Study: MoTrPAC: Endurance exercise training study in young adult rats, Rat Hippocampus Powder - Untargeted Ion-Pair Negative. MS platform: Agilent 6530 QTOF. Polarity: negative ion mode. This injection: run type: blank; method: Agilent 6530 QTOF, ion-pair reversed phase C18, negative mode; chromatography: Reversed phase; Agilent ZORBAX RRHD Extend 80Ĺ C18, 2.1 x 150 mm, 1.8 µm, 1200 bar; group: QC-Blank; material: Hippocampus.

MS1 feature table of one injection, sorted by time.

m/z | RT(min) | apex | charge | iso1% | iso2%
1139.472 | 17.40 | 7.0e2 | - | - | -
920.548 | 17.40 | 6.6e2 | - | - | -
914.591 | 17.41 | 9.8e2 | - | - | -
1020.578 | 17.41 | 9.3e2 | - | - | -
826.595 | 17.41 | 9.3e2 | - | - | -
926.570 | 17.41 | 8.7e2 | - | - | -
1032.638 | 17.41 | 8.0e2 | - | - | -
839.573 | 17.41 | 7.3e2 | - | - | -
545.279 | 17.41 | 7.1e2 | - | - | -
761.800 | 17.41 | 7.1e2 | - | - | -
974.592 | 17.41 | 6.5e2 | - | - | -
908.607 | 17.43 | 1.5e3 | - | - | -
516.967 | 17.43 | 1.0e3 | - | - | -
906.480 | 17.45 | 1.5e3 | - | - | -
1076.433 | 17.45 | 9.3e2 | - | - | -
891.595 | 17.45 | 9.1e2 | - | - | -
736.059 | 17.45 | 7.3e2 | - | - | -
855.589 | 17.46 | 1.3e3 | - | - | -
971.637 | 17.46 | 6.5e2 | - | - | -
